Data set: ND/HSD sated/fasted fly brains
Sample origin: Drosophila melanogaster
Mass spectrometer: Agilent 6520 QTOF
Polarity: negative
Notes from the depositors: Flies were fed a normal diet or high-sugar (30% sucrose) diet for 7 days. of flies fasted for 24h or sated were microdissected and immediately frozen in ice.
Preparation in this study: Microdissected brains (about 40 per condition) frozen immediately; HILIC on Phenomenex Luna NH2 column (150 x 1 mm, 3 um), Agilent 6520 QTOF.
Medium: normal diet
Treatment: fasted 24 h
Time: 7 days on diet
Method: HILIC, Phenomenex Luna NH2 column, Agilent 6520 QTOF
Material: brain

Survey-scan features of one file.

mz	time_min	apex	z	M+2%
427.016	12.43	5.7e3	-	-
154.061	12.43	5.6e3	-	-
469.026	12.43	5.0e3	1	-
152.938	12.43	3.6e3	-	-
92.928	12.43	3.5e3	-	-
508.938	12.43	3.0e3	-	-
426.939	12.43	2.9e3	-	-
141.016	12.45	1.4e5	-	-
59.015	12.45	2.9e4	-	-
305.022	12.45	1.6e4	-	-
116.972	12.45	1.5e4	-	-
492.988	12.45	5.7e3	-	-
222.935	12.45	4.3e3	-	-
280.971	12.45	3.9e3	-	-
402.976	12.45	3.0e3	-	-
306.935	12.45	2.5e3	-	-
345.014	12.46	1.2e4	1	6
223.019	12.46	9.9e3	-	-
386.941	12.46	6.0e3	-	-
362.977	12.46	4.7e3	-	-
218.102	12.53	3.9e3	-	-
574.989	12.55	3.5e3	-	-
344.935	12.55	3.2e3	-	-
410.986	12.56	1.1e4	-	-
532.977	12.56	3.6e3	-	-
270.940	12.56	2.6e3	-	-
181.008	12.58	4.8e3	-	-
128.034	12.63	2.8e3	-	-
263.011	12.66	4.5e3	-	-
352.861	12.66	2.8e3	-	-
450.977	12.68	5.1e3	1	-
328.983	12.70	1.4e4	1	7
368.975	12.71	7.0e3	-	-
1040.040	12.75	1.4e4	1	-
119.036	12.75	1.4e4	1	-
352.944	12.75	5.0e3	-	-
246.980	12.78	1.5e4	-	-
516.949	12.78	2.7e3	-	-
434.947	12.80	4.1e3	-	-
176.983	12.81	1.5e4	1	-
310.932	12.88	2.6e3	-	-
286.972	12.90	6.4e3	-	-
1040.038	12.93	1.3e4	1	-
982.995	12.93	7.7e3	-	-
204.969	12.93	5.0e3	-	-
198.965	12.96	4.2e3	-	-
270.941	12.98	4.4e3	-	-
294.902	13.06	5.3e3	-	-
805.984	13.16	3.0e4	1	3
119.036	13.16	1.5e4	1	-
1040.037	13.16	1.5e4	1	8
982.994	13.16	9.0e3	1	-
1001.919	13.16	8.1e3	1	-
999.921	13.16	7.4e3	-	-
705.990	13.16	4.2e3	1	-
880.021	13.16	2.9e3	-	-
334.895	13.21	2.7e3	-	-
188.939	13.23	9.1e3	-	-
1040.033	13.26	9.7e3	-	-
228.931	13.33	3.3e3	-	-
254.958	13.48	3.1e3	-	-
122.967	13.58	2.7e3	-	-
119.036	13.90	9.4e3	-	-
1040.041	13.90	8.6e3	1	-
983.000	13.90	5.9e3	1	-
195.084	14.00	2.5e3	-	-
978.987	14.16	4.1e3	2	-
131.082	14.16	2.9e3	-	-
173.104	14.25	7.6e3	1	-
254.960	14.25	2.7e3	1	-
964.970	14.28	3.9e3	2	-
204.913	14.41	2.8e3	-	-
337.078	14.53	2.8e3	1	-
194.939	14.80	3.5e3	-	-
207.069	15.06	3.2e3	-	-
157.123	15.21	2.6e3	-	-
982.994	15.25	3.3e3	-	-
287.049	15.70	5.3e3	-	-
132.030	15.71	7.3e4	1	1
169.985	15.73	8.9e3	1	9
303.023	15.73	3.6e3	1	-
154.011	15.75	1.3e4	-	-
115.003	15.75	4.1e3	-	-
540.053	15.91	1.3e4	1	6
168.027	15.91	9.4e3	-	-
662.101	15.91	7.8e3	1	8
578.009	15.91	2.7e3	1	15
146.046	15.93	7.7e4	1	-
128.035	15.93	1.0e4	-	-
315.080	15.93	2.8e3	1	-
184.001	15.95	9.0e3	1	10
210.915	16.18	2.9e3	-	-
138.941	16.55	3.1e3	-	-
220.887	16.61	3.1e3	-	-
132.936	16.63	4.2e3	-	-
119.036	16.66	9.9e3	1	-
1040.038	16.66	6.7e3	-	-
705.990	16.66	3.3e3	-	-
445.053	17.06	2.6e3	1	-
274.104	17.10	3.2e3	1	-
1040.036	17.26	6.8e3	1	-
140.012	17.33	3.4e3	-	-
174.955	17.46	2.8e3	-	-
173.958	17.60	3.3e3	-	-
258.921	17.63	2.9e3	-	-
172.958	17.70	2.6e4	-	-
154.947	17.70	1.9e4	-	-
136.937	17.70	5.0e3	-	-
258.039	17.73	4.1e3	1	-
288.908	18.15	3.7e3	-	-
560.139	18.23	4.4e3	1	-
292.892	18.28	9.1e3	-	-
370.869	18.28	2.9e3	-	-
288.910	18.30	4.4e3	-	-
364.890	18.33	3.6e3	-	-
234.923	18.35	3.7e3	-	-
286.912	18.40	9.4e3	-	-
310.902	18.40	5.3e3	1	-
233.925	18.40	4.4e3	-	-
232.925	18.41	2.4e4	-	-
306.077	18.43	3.0e4	1	-
210.929	18.63	2.7e3	-	-
258.922	18.68	3.8e3	-	-
336.899	18.71	7.9e3	1	17
208.935	18.71	4.3e3	-	-
396.865	18.73	6.0e3	1	26
329.031	18.75	1.9e4	1	2
291.084	18.75	1.2e4	1	-
248.974	18.75	6.6e3	-	-
474.842	18.75	4.5e3	1	32
351.012	18.76	3.3e3	-	-
275.090	18.78	2.7e3	-	-
188.056	18.81	1.2e4	1	-
344.005	18.83	7.8e3	1	-
174.041	18.90	3.9e5	1	2
130.051	18.90	6.7e4	1	-
196.022	18.90	1.1e4	1	-
114.020	18.90	8.8e3	-	-
156.030	18.90	6.9e3	1	-
371.071	18.90	6.9e3	1	-
112.041	18.90	2.8e3	-	-
88.041	18.91	8.8e3	-	-
132.033	18.91	3.0e3	-	-
211.996	18.93	4.5e3	-	-
71.014	18.93	3.0e3	-	-
115.004	18.95	7.2e3	-	-
119.036	19.06	1.1e4	-	-
115.014	19.06	9.4e3	1	-
258.932	19.06	3.4e3	-	-
137.037	19.10	3.6e4	-	-
133.024	19.10	3.2e4	1	-
236.998	19.10	5.7e3	-	-
172.968	19.11	2.8e4	-	-
154.958	19.11	1.9e4	-	-
241.011	19.11	6.0e3	-	-
171.015	19.11	3.5e3	-	-
314.975	19.11	3.1e3	-	-
318.988	19.11	3.1e3	-	-
498.981	19.18	3.6e3	-	-
337.002	19.18	3.1e3	-	-
531.097	19.18	3.0e3	-	-
130.053	19.23	6.7e3	1	-
414.981	19.23	2.9e3	1	19
174.960	19.25	3.0e3	-	-
336.900	19.28	8.8e3	-	-
425.081	19.28	3.0e3	-	-
606.076	19.30	1.4e4	1	7
474.845	19.30	3.6e3	1	-
292.893	19.31	6.1e3	-	-
396.866	19.31	5.5e3	1	28
258.922	19.31	4.6e3	-	-
288.950	19.36	5.2e3	-	-
310.903	19.36	2.7e3	1	-
565.047	19.38	9.0e3	1	6
366.927	19.38	2.6e3	-	-
412.307	19.41	3.0e3	1	-
232.926	19.43	1.3e4	-	-
286.913	19.43	3.2e3	-	-
412.309	19.45	2.8e3	1	-
136.938	19.46	6.2e3	-	-
424.034	19.51	1.4e4	-	-
502.010	19.51	1.3e4	1	17
368.038	19.51	7.0e3	1	-
579.987	19.51	5.0e3	1	-
406.022	19.51	3.3e3	-	-
439.051	19.51	2.8e3	-	-
517.029	19.51	2.7e3	-	-
346.056	19.53	1.4e5	1	2
361.075	19.53	3.1e4	-	-
693.119	19.53	4.4e3	1	-
360.073	19.53	3.8e3	-	-
384.012	19.53	3.6e3	-	-
312.891	19.53	3.2e3	-	-
291.084	19.55	8.7e3	1	-
466.013	19.55	4.1e3	-	-
1040.039	19.56	7.5e3	1	-
966.001	19.56	6.1e3	-	-
459.050	19.56	2.9e3	-	-
444.032	19.58	1.3e4	1	3
112.938	19.58	3.1e3	-	-
187.001	19.63	3.7e3	-	-
77.041	19.65	1.7e4	1	-
121.030	19.66	2.8e5	1	1
165.019	19.66	2.4e5	1	1
284.978	19.66	3.5e3	1	-
216.928	19.86	9.8e3	-	-
194.946	19.86	9.5e3	-	-
176.938	19.88	1.1e4	-	-
334.877	19.88	5.7e3	-	-
198.918	19.88	5.2e3	-	-
356.858	19.90	3.0e3	-	-
175.947	19.90	2.8e3	-	-
96.970	19.91	3.1e3	-	-
78.960	19.93	3.6e3	-	-
156.939	20.00	3.9e3	-	-
174.947	20.01	4.9e4	-	-
254.914	20.01	7.5e3	-	-
394.845	20.01	3.2e3	-	-
314.887	20.03	1.2e4	-	-
236.904	20.03	1.1e4	-	-
296.871	20.03	6.5e3	-	-
434.816	20.03	5.9e3	1	38
392.857	20.03	3.2e3	-	-
356.850	20.05	3.7e3	-	-
450.835	20.05	2.6e3	-	-
374.848	20.06	6.8e3	1	-
338.887	20.06	4.3e3	-	-
330.898	20.08	5.2e3	-	-
338.890	20.08	4.3e3	-	-
234.914	20.10	2.0e4	-	-
294.882	20.10	7.3e3	1	-
372.857	20.10	5.4e3	-	-
272.871	20.10	2.7e3	1	-
336.890	20.11	3.5e3	-	-
235.913	20.11	2.6e3	-	-
408.877	20.11	2.5e3	-	-
312.891	20.13	1.5e4	-	-
252.924	20.13	1.1e4	-	-
390.868	20.13	5.9e3	1	-
398.853	20.13	2.9e3	1	-
232.921	20.15	4.8e3	-	-
476.831	20.15	3.0e3	1	-
416.862	20.15	2.7e3	1	-
291.083	20.16	1.1e4	1	4
121.030	20.23	1.9e5	1	1
165.020	20.23	1.5e5	1	1
77.041	20.25	1.2e4	1	-
386.034	20.31	8.2e3	1	-
649.098	20.40	3.1e3	1	27
611.144	20.41	4.3e4	1	15
272.882	20.41	1.1e4	1	20
633.125	20.41	5.0e3	1	17
350.858	20.41	3.7e3	-	-
306.076	20.41	3.2e3	-	-
194.908	20.43	1.0e4	1	-
305.068	20.43	5.2e3	2	-
643.116	20.51	5.4e3	1	18
363.051	20.63	2.6e3	-	-
362.051	20.65	1.9e4	1	3
347.040	21.10	3.8e4	1	3
502.993	21.10	6.8e3	1	16
425.017	21.10	4.2e3	1	-
580.970	21.10	3.4e3	1	22
369.020	21.10	2.9e3	1	-
194.934	21.15	3.3e3	-	-
210.921	21.31	2.7e3	-	-
286.912	21.43	2.8e3	1	-
210.917	21.66	3.0e3	-	-
132.936	21.66	2.6e3	-	-
270.881	21.68	2.5e3	-	-
300.017	21.71	3.7e3	-	-
197.040	21.73	1.1e5	-	-
191.020	21.73	3.2e4	1	-
378.991	21.73	3.0e4	1	11
116.026	21.73	1.8e4	-	-
301.013	21.73	1.4e4	1	6
377.993	21.73	8.0e3	-	-
456.967	21.73	5.7e3	1	-
372.970	21.75	9.2e3	1	14
294.993	21.75	5.6e3	1	-
134.036	21.75	3.8e3	-	-
196.036	21.75	3.2e3	-	-
111.009	21.75	3.0e3	-	-
210.919	21.89	2.5e3	-	-
323.933	22.19	5.4e3	1	-
167.978	22.19	4.9e3	-	-
401.910	22.19	3.0e3	1	22
245.955	22.24	3.2e3	-	-
294.887	22.41	2.7e3	-	-
210.919	22.68	3.3e3	-	-
426.022	22.73	1.4e4	1	-
441.040	22.73	1.0e4	-	-
440.039	22.74	2.6e3	-	-
805.986	22.83	2.6e4	1	2
1040.039	22.83	8.0e3	1	-
119.036	22.83	7.7e3	-	-
705.992	22.83	3.7e3	1	-
294.887	23.03	2.8e3	1	-
338.988	23.21	3.0e3	-	-
210.919	23.34	3.1e3	-	-
966.001	23.56	7.5e3	-	-
258.921	23.59	9.1e3	-	-
312.897	23.59	3.4e3	1	34
274.882	23.59	2.7e3	-	-
210.920	23.98	3.4e3	-	-
427.007	24.14	2.7e3	-	-
286.914	24.44	2.7e3	-	-
119.036	24.66	5.6e3	-	-
257.925	24.79	3.1e3	-	-
270.882	24.81	3.1e3	-	-
270.882	24.91	3.2e3	-	-
172.958	24.96	8.0e4	-	-
312.898	24.96	4.0e3	-	-
517.851	24.98	2.7e3	-	-
294.888	24.99	3.7e3	-	-
274.881	24.99	3.4e3	-	-
156.946	25.01	5.0e3	1	-
194.939	25.01	4.4e3	-	-
132.936	25.01	3.0e3	-	-
154.948	25.03	5.6e4	-	-
258.921	25.03	1.1e4	-	-
293.892	25.03	3.5e3	-	-
173.958	25.04	8.1e3	-	-
194.938	25.26	3.9e3	-	-
116.963	25.26	3.4e3	-	-
214.914	25.31	2.7e3	-	-
210.917	25.71	2.7e3	-	-
293.893	26.09	2.6e3	-	-
194.940	26.56	3.2e3	-	-
258.924	26.71	8.0e3	-	-
233.928	26.76	2.9e3	-	-
552.818	26.79	2.6e3	-	-
312.900	26.98	3.9e3	-	-
233.925	26.99	4.8e3	-	-
174.957	27.03	7.0e3	-	-
155.948	27.03	6.2e3	-	-
517.852	27.03	3.0e3	-	-
257.925	27.03	2.8e3	-	-
274.882	27.04	4.5e3	-	-
210.922	27.04	3.7e3	-	-
194.940	27.04	3.1e3	-	-
395.869	27.06	6.3e3	-	-
293.892	27.06	4.4e3	-	-
336.899	27.08	4.0e4	1	19
474.842	27.08	1.8e4	-	-
136.937	27.08	1.4e4	-	-
335.902	27.08	9.9e3	-	-
370.869	27.08	5.2e3	-	-
439.876	27.08	3.0e3	-	-
318.889	27.08	2.8e3	1	-
270.882	27.08	2.6e3	-	-
232.925	27.09	2.5e4	-	-
396.865	27.09	2.5e4	1	22
292.892	27.09	2.1e4	-	-
225.010	27.09	8.7e3	2	-
173.958	27.09	8.4e3	-	-
534.809	27.09	7.8e3	-	-
414.874	27.09	6.9e3	1	24
352.859	27.09	6.7e3	1	-
476.840	27.09	5.4e3	-	-
473.846	27.09	4.7e3	-	-
156.945	27.09	4.6e3	-	-
412.825	27.09	4.5e3	-	-
258.922	27.11	1.1e4	-	-
310.902	27.11	9.2e3	-	-
440.873	27.11	5.7e3	1	24
578.816	27.11	5.6e3	1	-
500.840	27.11	3.4e3	1	34
577.819	27.11	2.7e3	-	-
175.044	27.13	8.3e3	-	-
294.890	27.13	3.8e3	1	14
518.849	27.14	6.4e3	1	33
314.027	27.18	1.3e4	2	-
456.832	27.18	6.9e3	-	-
156.946	27.19	3.6e3	-	-
312.905	27.19	3.3e3	-	-
173.958	27.26	7.2e3	-	-
398.862	27.38	5.4e3	-	-
851.419	27.41	3.6e3	1	-
695.465	27.43	4.4e3	1	-
274.881	27.44	3.1e3	-	-
697.480	27.46	4.8e3	1	-
853.434	27.46	4.6e3	1	-
248.973	27.51	1.2e4	-	-
208.935	27.51	5.7e3	-	-
288.913	27.51	2.5e3	-	-
255.234	27.53	3.5e3	1	-
457.832	27.58	2.6e3	-	-
312.905	27.59	3.1e3	-	-
475.842	27.61	7.2e3	-	-
210.925	27.64	3.8e3	-	-
535.809	27.66	3.3e3	-	-
286.912	27.89	5.8e3	-	-
288.910	27.93	2.9e3	-	-
210.924	30.73	3.0e3	-	-
248.973	31.69	3.3e3	-	-
255.233	31.96	2.6e3	-	-
210.924	32.18	3.0e3	-	-
1040.039	33.61	2.0e4	1	6
248.973	34.24	2.6e3	-	-
